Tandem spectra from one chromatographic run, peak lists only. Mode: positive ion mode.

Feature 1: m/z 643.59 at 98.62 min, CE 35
# m/z|Int.
625.42|19
612.57|2
611.35|4
609.33|3
597.39|3
590.23|2
583.16|5
572.55|3
558.38|2
537.13|4
501.63|2
499.27|2
493.58|2
481.36|3
463.12|2
347.36|3
336.45|22
335.34|100
333.30|3
308.50|8
253.14|2
209.27|3

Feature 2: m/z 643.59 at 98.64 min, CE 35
# m/z|Int.
627.33|100
626.51|13
609.24|4
580.89|3
563.25|2
557.68|2
547.29|2
543.47|2
539.45|5
537.59|2
518.75|2
495.09|2
459.19|5
365.17|3
353.01|3
345.11|2
337.25|2
336.45|15
335.64|18
309.12|4
301.09|3
265.22|4

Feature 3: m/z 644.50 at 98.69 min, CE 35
# m/z|Int.
627.28|100
626.14|8
598.40|2
583.39|6
573.22|2
570.56|5
539.36|6
517.14|2
459.32|11
451.52|3
432.12|2
373.09|2
353.23|3
350.85|2
337.31|3
336.39|21
335.43|28
309.31|8
308.50|3
301.06|7
256.94|2
221.09|2

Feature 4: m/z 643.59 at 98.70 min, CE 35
# m/z|Int.
627.39|100
626.74|31
608.93|3
607.93|3
602.47|2
595.44|3
583.19|7
539.31|3
495.26|2
459.21|8
451.45|4
398.33|3
397.21|2
344.86|4
337.44|5
336.31|16
335.42|15
309.60|2
308.95|4
301.16|3
265.12|2
257.14|2

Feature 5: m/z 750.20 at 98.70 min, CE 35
# m/z|Int.
749.94|32
732.43|52
731.54|100
715.51|26
689.64|45
687.63|18
682.32|29
664.93|25
663.94|33
649.61|25
607.81|18
602.21|20
601.46|31
572.32|21
530.40|28
505.83|26
484.17|19
479.59|20
469.26|25
403.58|18
335.32|16
265.08|16

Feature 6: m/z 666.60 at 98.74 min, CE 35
# m/z|Int.
649.85|12
648.86|9
648.07|100
635.10|13
631.02|12
625.46|13
617.00|10
610.38|78
609.19|44
607.87|21
605.52|11
602.45|18
599.52|7
578.97|10
567.43|7
533.11|9
519.55|10
500.55|13
435.83|12
394.47|8
310.94|8
286.91|8

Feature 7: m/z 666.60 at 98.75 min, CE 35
# m/z|Int.
649.37|100
621.51|17
593.34|21
584.81|14
565.58|10
549.96|9
547.42|11
537.56|16
533.33|17
477.45|17
457.49|11
437.24|9
431.28|8
422.49|8
417.24|10
403.29|11
397.24|8
370.86|11
361.36|16
337.05|7
311.35|20
251.78|7

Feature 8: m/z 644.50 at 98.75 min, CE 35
# m/z|Int.
627.23|100
626.41|7
609.35|2
583.32|3
495.52|1
477.08|1
459.40|9
414.95|3
397.20|2
371.37|1
353.04|2
339.33|1
337.26|2
336.40|12
335.43|11
327.24|1
309.21|3
300.97|7
283.31|1
264.97|3
256.94|5
221.02|2

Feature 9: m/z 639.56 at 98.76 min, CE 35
# m/z|Int.
622.26|6
621.34|100
611.48|23
603.26|6
592.90|9
578.98|5
565.30|11
562.86|14
547.41|5
429.90|5
417.15|6
407.05|28
406.37|15
389.17|68
387.64|6
386.98|5
371.15|40
369.25|24
333.41|5
319.20|7
253.09|6
201.06|6

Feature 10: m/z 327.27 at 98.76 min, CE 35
# m/z|Int.
311.34|2
310.33|71
309.68|4
292.37|3
286.34|1
282.22|100
268.24|1
250.19|7
249.15|2
228.18|2
227.05|1
214.07|4
213.38|1
184.04|1
183.09|1
155.20|3
142.05|1
130.99|2
128.92|1
124.01|1
116.88|1
110.87|2

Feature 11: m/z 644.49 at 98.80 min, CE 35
# m/z|Int.
627.35|100
626.55|3
608.56|2
602.76|1
590.73|2
583.17|3
520.98|2
495.04|1
459.24|9
441.04|2
432.69|1
397.13|1
353.16|1
345.10|1
337.40|3
336.43|10
335.34|9
309.15|5
300.93|11
264.97|4
257.05|3
221.08|1

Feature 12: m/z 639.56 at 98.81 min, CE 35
# m/z|Int.
622.17|7
621.31|100
611.52|38
603.61|7
581.36|11
579.57|5
553.22|6
547.30|20
476.37|11
429.30|5
406.86|44
389.24|67
387.15|13
373.13|6
371.23|32
369.23|13
331.40|10
327.00|6
303.21|7
249.31|9
218.98|5
205.13|6

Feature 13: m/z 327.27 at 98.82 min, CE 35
# m/z|Int.
310.17|78
300.19|1
292.22|3
286.38|2
282.31|100
268.13|3
250.19|6
228.09|4
226.97|1
215.99|1
214.13|3
213.03|2
200.08|1
169.93|1
155.02|1
141.98|1
131.06|1
123.05|1
117.07|1
94.98|1

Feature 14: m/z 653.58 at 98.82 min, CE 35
# m/z|Int.
636.88|12
635.62|100
634.97|36
625.31|14
617.53|12
604.28|10
599.54|13
464.64|8
443.26|14
415.24|12
401.21|20
389.35|29
383.32|78
363.32|8
345.23|11
341.29|8
333.28|13
327.10|16
323.25|23
283.27|10
265.23|9
200.90|8

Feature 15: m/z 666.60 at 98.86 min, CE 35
# m/z|Int.
649.47|80
648.38|99
647.67|41
639.61|13
632.14|15
630.39|54
622.70|25
620.32|36
610.52|100
609.63|31
608.50|30
606.38|35
592.47|14
584.97|23
579.35|20
578.72|45
553.38|41
498.27|34
435.42|17
400.97|24
394.81|19
385.09|18

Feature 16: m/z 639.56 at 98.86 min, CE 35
# m/z|Int.
622.51|8
621.46|100
620.77|7
611.64|26
603.29|5
581.49|16
565.35|8
563.13|12
547.32|6
466.94|5
407.16|24
406.49|24
389.25|69
387.27|14
373.33|7
371.28|23
369.37|15
335.35|8
333.38|11
261.22|5
249.39|5
187.03|8

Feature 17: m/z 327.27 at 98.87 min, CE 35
# m/z|Int.
310.27|74
300.26|1
292.21|2
286.50|2
282.22|100
251.96|2
250.08|4
249.18|1
242.02|1
228.14|3
227.19|2
213.99|2
155.90|1
155.03|2
143.94|3
132.03|1
128.85|1
110.89|1

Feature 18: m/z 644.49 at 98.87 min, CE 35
# m/z|Int.
644.76|4
628.31|100
627.49|56
613.73|3
609.31|4
583.35|3
571.82|3
557.82|3
540.06|4
529.12|4
460.09|3
458.91|4
455.17|3
354.15|4
353.17|4
337.51|6
336.46|6
335.42|6
301.05|5
264.93|3
257.09|3
220.97|3

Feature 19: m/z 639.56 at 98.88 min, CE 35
# m/z|Int.
623.41|29
622.42|87
621.44|9
612.52|34
611.54|8
594.64|35
591.05|12
564.33|9
552.20|16
423.31|8
407.64|26
406.52|9
390.26|25
389.28|16
387.07|7
372.24|7
371.31|11
333.41|100
283.24|12
282.33|59
244.25|6
237.14|8

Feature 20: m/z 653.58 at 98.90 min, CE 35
# m/z|Int.
636.75|50
635.68|100
634.96|26
611.40|11
600.27|9
599.65|16
596.68|10
565.52|13
443.45|8
433.14|8
415.15|13
403.25|16
389.21|11
383.36|58
381.38|10
355.24|14
341.29|12
327.22|8
323.39|11
274.98|10
205.13|10
200.86|10

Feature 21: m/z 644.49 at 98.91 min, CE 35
# m/z|Int.
644.52|2
628.34|100
627.40|26
609.72|2
587.20|3
584.29|8
571.14|2
540.39|3
460.24|6
459.05|2
449.32|3
407.06|2
354.04|2
345.27|2
339.48|2
337.49|6
336.43|2
335.43|3
310.18|3
265.23|3
258.16|2
213.49|6

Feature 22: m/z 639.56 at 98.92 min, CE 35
# m/z|Int.
623.49|9
622.61|71
621.63|15
612.52|19
604.13|7
594.87|28
594.25|22
570.20|8
565.83|7
564.09|12
559.68|7
408.13|14
406.93|15
390.23|38
389.30|27
388.17|7
372.21|8
369.32|14
335.38|11
333.37|100
332.76|16
282.20|44

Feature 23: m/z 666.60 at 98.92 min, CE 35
# m/z|Int.
651.61|63
650.88|100
650.10|81
637.46|43
636.65|45
632.61|73
623.13|57
619.37|27
615.49|29
609.54|23
608.61|58
605.45|27
594.53|23
577.93|28
500.76|27
488.29|32
460.69|31
418.49|31
312.24|28
311.31|37
297.06|30
266.34|42

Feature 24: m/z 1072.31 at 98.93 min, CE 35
# m/z|Int.
1071.94|55
1053.65|89
1013.63|76
996.46|37
983.84|73
955.34|80
939.29|52
937.53|23
909.61|19
897.26|50
819.75|31
817.37|63
809.59|71
797.32|73
741.68|19
725.42|32
650.35|74
595.51|22
589.14|100
562.22|58
538.46|98
473.15|27

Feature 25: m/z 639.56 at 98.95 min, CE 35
# m/z|Int.
623.19|19
622.31|75
621.60|19
612.56|29
611.69|20
594.56|73
582.43|40
564.60|21
548.33|19
540.06|13
407.68|14
406.99|30
390.33|35
389.25|22
387.18|19
372.49|27
371.54|23
370.22|15
335.43|14
333.32|100
283.37|22
282.25|66

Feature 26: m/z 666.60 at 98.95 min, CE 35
# m/z|Int.
650.48|100
641.62|14
637.11|17
636.47|11
632.58|30
625.60|12
622.59|13
605.42|14
585.35|11
576.48|14
559.06|14
521.34|10
518.68|22
500.14|11
468.27|15
430.00|11
427.73|14
405.75|9
361.42|10
341.09|11
315.32|9
283.25|31

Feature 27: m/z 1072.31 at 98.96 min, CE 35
# m/z|Int.
1056.96|10
1041.78|66
1035.68|100
1011.61|13
999.54|32
958.29|25
927.88|16
915.44|10
873.64|32
803.21|70
783.09|22
763.57|11
688.46|16
612.93|26
603.51|9
519.20|17
510.99|33
479.06|12
451.16|58
433.26|18
339.24|15

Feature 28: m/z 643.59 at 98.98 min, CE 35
# m/z|Int.
629.12|4
625.47|17
624.46|3
609.55|8
607.98|2
599.51|3
586.33|3
585.68|2
576.34|3
573.32|2
459.47|2
386.84|3
367.16|2
365.27|2
336.39|26
335.28|100
333.78|3
309.36|5
308.63|2
283.59|2
219.19|2
190.98|3

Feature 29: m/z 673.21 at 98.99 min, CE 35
# m/z|Int.
655.44|100
654.66|93
654.05|50
627.58|61
615.68|23
583.27|26
543.16|25
523.13|48
493.37|25
481.22|68
473.47|31
451.35|26
429.67|26
427.39|29
423.45|52
421.08|30
411.18|43
365.58|85
335.52|33
309.37|34
235.28|28
227.17|70

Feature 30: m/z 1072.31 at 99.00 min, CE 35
# m/z|Int.
1056.61|63
1054.72|28
1027.75|28
996.37|26
984.45|31
963.21|38
943.11|14
927.12|39
855.76|35
657.61|26
653.14|97
608.23|28
603.17|26
505.85|50
447.28|17
372.67|100

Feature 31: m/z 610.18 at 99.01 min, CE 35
# m/z|Int.
593.20|4
592.54|9
591.60|11
582.25|2
576.75|3
564.24|3
563.05|3
549.40|5
488.98|3
465.07|2
435.37|2
415.18|3
370.97|6
355.08|100
323.28|2
298.75|2
285.01|7
281.07|19
276.29|2
267.03|19
250.88|2
221.01|8

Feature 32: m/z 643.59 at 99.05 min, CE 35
# m/z|Int.
626.50|5
625.30|17
610.53|4
609.32|4
606.85|4
593.99|5
583.38|3
582.09|3
576.13|3
555.70|3
485.43|4
483.79|3
419.42|3
413.20|3
391.45|3
355.27|3
336.47|35
335.34|100
310.49|3
308.40|8
291.35|3
228.15|3

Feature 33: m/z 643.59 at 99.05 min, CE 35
# m/z|Int.
627.30|100
626.68|25
598.05|3
583.22|3
577.46|2
539.05|2
522.89|2
521.26|2
494.92|3
459.17|8
397.17|2
393.04|2
377.14|3
352.91|3
337.29|3
336.46|16
335.48|14
327.35|4
308.86|4
300.86|9
256.99|2
213.05|2

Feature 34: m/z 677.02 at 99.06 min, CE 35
# m/z|Int.
659.37|42
658.55|100
643.24|18
641.23|20
640.33|16
632.75|13
630.26|16
616.53|27
602.80|28
589.61|23
529.19|23
488.92|13
479.22|15
477.34|17
473.56|14
472.09|13
434.58|14
420.44|12
415.42|13
377.43|20
331.15|13
308.30|27

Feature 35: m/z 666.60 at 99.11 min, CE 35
# m/z|Int.
649.53|100
648.34|17
643.23|27
636.02|22
633.47|21
631.52|33
626.36|28
623.82|33
622.93|21
618.35|38
611.39|21
593.40|31
577.31|34
575.78|22
539.36|31
511.71|23
440.91|22
403.27|18
394.53|29
389.13|21
361.27|33
265.08|21

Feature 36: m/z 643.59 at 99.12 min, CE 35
# m/z|Int.
643.55|5
626.48|2
625.70|12
624.87|5
609.45|9
607.32|3
583.47|2
581.58|2
555.31|5
527.33|3
497.47|2
439.19|3
413.21|2
407.21|2
405.46|3
370.33|2
353.09|2
336.35|27
335.34|100
333.43|2
308.29|4
279.16|2

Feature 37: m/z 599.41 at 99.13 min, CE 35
# m/z|Int.
583.37|100
582.74|42
565.40|1
564.50|2
557.30|1
551.37|2
539.35|3
494.94|4
460.27|1
451.22|1
415.30|11
378.33|2
311.14|2
308.92|2
300.99|7
300.37|2
265.06|3
256.96|5
221.08|3
212.95|2
176.93|3
175.27|1

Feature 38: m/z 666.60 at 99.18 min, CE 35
# m/z|Int.
649.48|100
631.07|26
625.64|10
623.57|7
609.98|8
597.11|8
593.14|15
582.97|9
573.48|6
552.06|7
493.30|19
437.16|9
429.92|8
405.41|17
375.08|8
358.12|8
353.03|9
333.61|7
325.04|6
320.01|10
283.10|7
269.09|8

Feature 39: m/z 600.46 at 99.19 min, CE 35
# m/z|Int.
583.23|100
582.52|8
565.26|1
551.13|1
539.25|2
495.10|3
415.29|10
378.31|1
363.29|1
353.06|3
309.11|2
301.19|4
300.59|2
265.01|3
257.05|4
220.97|2

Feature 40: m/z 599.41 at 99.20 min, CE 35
# m/z|Int.
582.43|22
581.32|100
563.18|18
553.08|17
541.40|15
525.32|11
523.38|16
511.54|13
497.29|11
431.27|25
417.26|11
411.05|17
383.35|30
377.28|21
375.35|12
365.65|15
323.30|13
311.15|13
309.16|12
299.25|21
247.24|11
209.07|17

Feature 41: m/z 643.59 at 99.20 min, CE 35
# m/z|Int.
627.22|100
626.46|11
625.51|3
613.29|3
608.87|4
595.36|7
583.34|4
577.29|3
573.36|3
567.47|3
525.31|3
522.99|21
520.96|6
459.06|7
419.34|3
391.67|3
353.08|4
337.52|9
336.42|35
335.52|31
309.12|7
301.16|7

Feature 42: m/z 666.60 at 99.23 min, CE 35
# m/z|Int.
648.43|100
647.01|18
646.30|22
631.19|26
620.34|29
617.44|52
610.34|48
608.80|31
606.37|29
602.59|16
579.48|23
563.34|24
554.52|68
553.23|26
540.13|18
487.50|36
444.43|19
387.17|40
311.50|36
310.80|25
252.03|23
207.11|17

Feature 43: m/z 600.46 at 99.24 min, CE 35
# m/z|Int.
583.18|100
542.14|1
539.18|4
495.23|2
415.31|8
397.12|1
371.44|1
353.15|2
344.85|1
309.09|2
300.93|7
257.03|4
221.14|1

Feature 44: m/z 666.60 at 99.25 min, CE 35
# m/z|Int.
650.52|36
649.41|100
632.59|10
631.18|13
621.47|19
597.94|13
593.44|14
579.49|10
531.41|13
505.18|15
491.50|18
487.38|24
445.39|17
437.14|10
417.67|16
415.04|17
400.89|11
379.40|10
371.27|12
311.45|9
305.33|16
208.12|9

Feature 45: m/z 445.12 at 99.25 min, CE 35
# m/z|Int.
444.72|8
429.02|100
427.44|36
426.44|22
409.18|5
398.09|5
394.82|7
385.22|8
369.01|4
358.56|9
356.99|13
340.97|27
339.04|6
317.24|4
301.21|6
285.00|11
259.16|4
220.95|4
192.04|7
179.22|5
174.89|5
173.76|5

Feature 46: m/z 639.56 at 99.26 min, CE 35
# m/z|Int.
621.52|100
611.51|27
607.19|6
603.32|8
593.32|9
581.48|39
579.44|4
563.46|19
548.52|6
547.22|8
533.48|9
515.59|5
443.97|4
406.80|36
389.25|73
387.17|8
371.21|21
369.34|6
331.48|5
329.13|4
283.25|5
191.10|4

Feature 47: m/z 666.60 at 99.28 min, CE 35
# m/z|Int.
649.18|51
648.25|100
647.57|36
634.81|34
630.94|13
630.28|16
617.80|11
610.29|35
609.36|35
599.32|14
592.19|15
576.31|15
553.30|13
552.46|11
521.32|15
442.19|14
419.19|12
405.27|14
385.53|12
367.27|16
329.24|21
281.13|13

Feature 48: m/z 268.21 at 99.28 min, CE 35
# m/z|Int.
268.23|15
266.17|3
252.12|4
240.21|6
238.13|5
224.16|4
214.22|6
212.05|4
211.07|8
210.06|13
198.14|11
197.07|37
196.07|50
195.26|4
184.04|16
183.01|20
182.02|100
181.16|5
170.05|7
168.08|6
155.95|4
129.89|8

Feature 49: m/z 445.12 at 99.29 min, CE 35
# m/z|Int.
444.80|4
428.96|100
427.28|26
426.28|7
417.24|3
413.32|3
399.25|4
398.36|4
386.76|4
385.28|4
383.38|3
372.48|8
355.30|4
340.99|11
329.30|4
286.59|3
283.16|4
261.06|3
255.21|4
249.31|3
191.95|6
190.88|7

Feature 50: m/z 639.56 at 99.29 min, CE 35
# m/z|Int.
621.41|100
611.55|33
603.26|10
581.41|44
579.44|4
565.38|6
563.26|17
549.16|4
547.36|10
533.41|7
489.37|5
469.29|5
457.18|6
425.19|4
406.82|35
405.26|4
391.05|4
389.12|60
387.15|5
372.86|5
371.23|12
369.15|5

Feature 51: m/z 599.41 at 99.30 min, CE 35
# m/z|Int.
581.40|100
565.31|15
563.38|25
541.50|20
525.32|28
523.32|20
431.36|43
425.49|26
417.31|39
411.49|18
383.19|16
365.50|24
357.22|21
315.30|14
313.59|15
309.23|15
299.21|16
263.21|19
233.22|23
223.00|15
221.15|25
209.18|22

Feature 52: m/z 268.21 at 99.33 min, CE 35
# m/z|Int.
268.24|15
266.18|5
252.10|4
240.09|7
238.15|7
224.13|4
214.17|7
212.15|3
211.06|9
210.02|15
198.05|13
197.03|41
195.97|57
184.07|15
183.03|23
182.01|100
181.31|8
170.05|8
169.04|5
167.98|6
155.95|4
129.93|7

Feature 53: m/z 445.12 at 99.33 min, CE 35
# m/z|Int.
429.08|100
427.25|28
406.96|4
404.07|4
402.12|4
399.37|3
398.50|7
395.06|3
373.23|2
372.16|6
357.04|3
340.86|19
333.30|4
332.21|4
323.23|6
317.02|4
295.64|3
291.13|5
271.14|5
259.20|3
199.07|3
192.07|9

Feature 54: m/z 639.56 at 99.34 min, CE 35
# m/z|Int.
622.41|14
621.40|100
620.71|6
611.52|16
581.36|36
565.24|11
563.24|21
554.83|6
547.41|12
515.43|5
411.32|10
406.84|61
389.20|66
387.21|18
373.14|8
371.26|19
369.34|15
358.92|10
333.41|9
249.28|7
190.85|5
187.17|6

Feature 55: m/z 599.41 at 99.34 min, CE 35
# m/z|Int.
581.35|100
563.10|9
557.63|10
541.57|11
540.80|7
523.57|7
497.41|10
493.50|6
459.26|14
453.45|10
431.33|9
423.47|6
417.35|16
401.19|7
383.53|6
377.22|8
371.24|6
365.27|11
321.45|7
311.30|6
249.30|11
221.13|12

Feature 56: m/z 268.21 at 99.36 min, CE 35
# m/z|Int.
268.26|14
266.10|4
252.22|4
240.22|6
238.12|6
214.17|7
212.13|4
211.14|9
210.04|11
198.08|13
197.06|36
196.00|53
184.12|18
183.00|26
181.98|100
176.08|3
170.07|6
169.03|5
168.08|6
144.05|3
131.07|3
129.95|5

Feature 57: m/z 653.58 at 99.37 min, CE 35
# m/z|Int.
635.56|100
634.64|24
617.70|13
607.32|12
599.84|9
595.33|11
593.26|11
523.22|9
443.08|9
439.40|9
406.64|8
401.26|33
389.14|10
383.32|75
355.06|10
351.09|13
341.19|15
333.21|15
265.30|11
232.97|11
215.06|14
200.95|10

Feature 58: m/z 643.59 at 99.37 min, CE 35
# m/z|Int.
627.40|39
626.57|100
609.40|11
608.49|17
546.41|5
533.52|7
522.87|9
512.30|8
501.00|6
486.48|8
439.33|6
419.01|16
372.12|10
363.84|10
354.84|9
337.65|7
336.53|57
335.44|73
333.25|10
332.28|6
309.22|12
275.26|8

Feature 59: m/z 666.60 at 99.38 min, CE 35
# m/z|Int.
650.82|100
650.13|38
645.33|25
637.14|28
633.15|19
632.41|24
626.45|20
623.20|15
622.24|18
615.62|13
610.05|12
608.25|19
537.36|12
500.67|29
482.06|13
390.33|20
378.24|15
372.03|16
364.46|15
333.35|15
311.26|19
301.42|14

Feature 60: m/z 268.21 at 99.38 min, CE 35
# m/z|Int.
268.17|18
253.16|7
241.11|7
215.19|8
214.15|8
212.10|10
211.05|18
210.08|12
199.05|9
198.12|40
197.05|74
196.02|49
185.06|12
184.07|30
183.00|100
182.01|95
170.01|10
168.98|8
167.98|9
157.02|6
130.89|7
129.94|10

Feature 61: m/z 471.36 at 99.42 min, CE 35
# m/z|Int.
453.44|100
443.41|39
415.40|18
387.30|20
373.41|37
359.37|32
345.27|38
341.39|24
333.21|52
332.31|31
331.30|37
317.16|21
307.34|20
261.16|17
257.05|39
247.16|25
233.06|31
219.10|26
206.99|25
205.16|22
181.01|25
166.97|20

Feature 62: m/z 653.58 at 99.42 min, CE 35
# m/z|Int.
636.70|13
635.50|100
634.62|34
443.42|12
406.86|14
401.14|42
389.23|24
383.36|89
371.30|22
369.33|16
355.25|15
351.21|10
341.06|9
333.27|16
323.20|11
265.28|18
243.01|8
233.15|6
218.95|12
214.95|12
201.06|23
187.13|8

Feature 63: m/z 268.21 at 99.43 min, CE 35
# m/z|Int.
268.20|19
266.21|7
241.17|7
240.22|7
215.25|8
214.17|7
212.09|10
211.10|20
210.08|15
199.09|10
198.08|38
197.07|75
195.99|58
185.09|10
184.09|31
183.07|92
182.04|100
181.28|9
170.10|13
169.07|10
168.07|10
129.88|11

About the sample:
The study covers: Daucus carota, Capsicum annuum, Malus pumila, Brassica oleracea var. italica
MS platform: LTQ-FT (Thermo Fisher Scientific)
Sample: organism: Daucus carota; tissue: root; isolate: KDRI2022_SE62_KP004
Data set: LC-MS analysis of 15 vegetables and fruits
